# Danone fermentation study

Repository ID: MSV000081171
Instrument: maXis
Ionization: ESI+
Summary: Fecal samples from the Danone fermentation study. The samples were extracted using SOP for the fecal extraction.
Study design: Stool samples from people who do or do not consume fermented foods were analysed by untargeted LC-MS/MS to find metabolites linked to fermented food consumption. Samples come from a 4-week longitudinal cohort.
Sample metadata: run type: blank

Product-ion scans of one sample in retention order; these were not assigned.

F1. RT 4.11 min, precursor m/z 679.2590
220.8972 39, 266.8551 33, 280.2311 68, 337.1023 543, 338.0675 32, 338.1045 81, 339.1046 37, 365.1338 999, 366.1353 170, 367.1416 89, 543.0359 44, 640.4606 37

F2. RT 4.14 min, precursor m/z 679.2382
337.1041 515, 338.1127 141, 365.1359 999, 366.0964 48, 366.1379 284, 483.8584 30

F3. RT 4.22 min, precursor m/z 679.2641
337.1046 587, 338.1129 84, 365.1377 999, 366.1379 340, 367.1363 44, 531.8634 38

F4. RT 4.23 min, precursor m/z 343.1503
105.0309 210, 106.0363 48, 163.0746 999, 164.0792 143, 172.0858 31, 297.1075 38

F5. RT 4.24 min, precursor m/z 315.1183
105.0318 125, 149.0583 999, 150.0609 115

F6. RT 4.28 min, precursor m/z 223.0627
95.0840 129, 105.0359 290, 125.0216 143, 127.0582 89, 127.1238 103, 134.9383 138, 137.0933 94, 167.0040 94, 167.0168 112, 172.9561 80, 181.1161 94, 182.9478 103, 191.0036 250, 195.1940 112, 199.9989 138, 200.9564 94, 206.0541 134, 207.0314 89, 209.0093 348, 214.9834 80, 216.9745 103, 223.0629 999

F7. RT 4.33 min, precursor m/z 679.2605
337.1027 416, 338.1067 64, 365.1371 999, 366.1436 184

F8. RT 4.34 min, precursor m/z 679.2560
337.1024 429, 338.1031 80, 365.1353 999, 366.1379 136, 367.1397 30

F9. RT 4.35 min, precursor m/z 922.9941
229.9182 86, 247.9303 361, 248.9132 70, 250.9107 127, 299.9287 134, 319.9354 127, 320.9158 72, 321.9297 140, 339.9413 110, 341.9339 130, 431.9472 71, 433.9404 107, 453.9482 136, 545.9498 98, 563.9677 80, 565.9645 398, 657.9617 70, 675.9734 77, 677.9756 652, 678.9750 123, 789.9883 999, 790.9954 98

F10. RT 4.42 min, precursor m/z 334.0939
77.0351 42, 105.0089 36, 105.0312 206, 117.9968 37, 141.1216 46, 149.0575 999, 150.0626 136, 151.0623 31, 153.1040 34, 197.0116 70, 207.1168 37, 269.2156 52, 279.2214 31, 309.9128 46, 328.8483 49, 334.0967 182

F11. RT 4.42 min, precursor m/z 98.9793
87.0015 136, 96.0073 107, 98.9833 999

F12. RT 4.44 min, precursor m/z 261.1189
85.9441 436, 99.0802 666, 118.9191 589, 191.0650 563, 194.9713 871, 195.9368 820, 195.9862 999, 219.9224 538, 222.0425 692, 228.1969 820

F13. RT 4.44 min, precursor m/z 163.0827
95.0480 141, 105.0338 999, 106.0357 199, 116.9701 167, 117.9817 102, 135.0387 192

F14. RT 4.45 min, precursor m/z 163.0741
100.0397 44, 105.0103 73, 105.0322 629, 106.0438 88, 116.9652 35, 163.0753 999

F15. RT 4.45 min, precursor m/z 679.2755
337.1056 496, 338.0993 79, 365.0772 31, 365.1365 999, 366.1429 142, 367.1355 32

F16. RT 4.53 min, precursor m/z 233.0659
95.0404 262, 105.0308 999, 163.0207 238, 174.0868 488, 179.9711 226, 190.9572 369, 196.9678 262, 197.0087 285, 209.0285 262, 209.0620 571, 214.1266 321, 215.0220 190, 216.0311 226

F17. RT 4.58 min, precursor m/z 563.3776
233.0809 38, 245.9409 33, 251.1176 32, 272.1960 39, 284.0110 35, 296.9819 44, 337.1118 88, 337.4060 38, 365.1445 44, 368.8515 35, 371.0707 42, 405.9504 34, 407.0552 44, 407.6722 31, 424.9219 42, 455.5590 50, 462.0887 32, 498.9809 40, 519.4655 53, 521.3881 31, 527.0316 37, 563.3717 999

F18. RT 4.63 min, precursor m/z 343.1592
105.0336 249, 163.0737 999, 164.0760 126, 197.0065 30, 269.0213 33, 304.3752 30

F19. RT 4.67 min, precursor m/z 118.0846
95.0139 110, 118.0852 999

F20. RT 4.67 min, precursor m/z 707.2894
124.0786 118, 163.0781 98, 182.9493 111, 234.9993 92, 242.9838 105, 282.8853 88, 329.0170 82, 357.9046 108, 365.1379 999, 366.1349 396, 390.9661 131, 391.0334 144, 443.1712 102, 452.9955 95, 461.9305 95, 471.0942 82, 478.9876 85, 481.4250 160, 483.1866 85, 555.0245 88, 607.0217 88, 647.0456 85

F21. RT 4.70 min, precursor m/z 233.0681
105.0275 250, 137.0622 347, 149.0233 347, 190.9624 347, 194.9667 444, 197.0099 291, 203.9406 361, 205.0417 236, 209.0719 999, 215.0218 860

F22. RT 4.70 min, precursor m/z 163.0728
86.0583 67, 91.0494 91, 104.9237 120, 105.0337 630, 132.9677 53, 139.9703 50, 163.0754 999

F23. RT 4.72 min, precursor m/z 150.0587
95.0470 97, 100.9905 171, 105.0333 999, 106.0362 116, 106.8865 106, 107.0854 167, 134.0124 93

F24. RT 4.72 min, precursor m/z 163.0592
101.9939 146, 104.9652 93, 105.0097 140, 105.0314 999, 152.0601 164, 153.0895 152

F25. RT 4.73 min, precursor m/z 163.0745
77.0381 54, 105.0325 612, 130.0140 77, 163.0722 999

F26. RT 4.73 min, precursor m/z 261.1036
141.0163 892, 152.0198 749, 152.9870 821, 175.0027 749, 225.1434 999, 231.9748 713, 237.0061 678, 238.9862 785

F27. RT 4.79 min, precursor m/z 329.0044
98.9811 333, 105.0361 69, 124.0866 55, 141.1219 77, 149.0580 999, 155.9456 57, 174.9882 256, 175.9884 83, 176.9873 66, 207.1209 72, 250.9940 83, 252.9940 52, 254.9952 138, 259.9116 60, 270.9294 69, 277.0937 72, 284.0885 57, 292.0760 77, 305.0351 75, 312.0033 115, 327.0105 72, 327.0668 83

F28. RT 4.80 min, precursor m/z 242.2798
121.1000 74, 134.9987 65, 135.0768 105, 136.9253 68, 171.1022 128, 176.9557 57, 191.0745 57, 197.0049 51, 219.9233 48, 225.1466 68, 237.0262 60, 242.2838 999

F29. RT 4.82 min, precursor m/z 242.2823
99.0426 64, 105.0299 58, 147.1152 58, 165.0895 50, 190.9660 95, 196.1839 106, 204.0437 70, 220.9681 58, 242.2840 999

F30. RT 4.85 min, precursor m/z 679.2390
93.9469 31, 149.0551 43, 337.1034 505, 338.1068 120, 365.1378 999, 366.1380 118, 367.1435 41, 617.0770 30
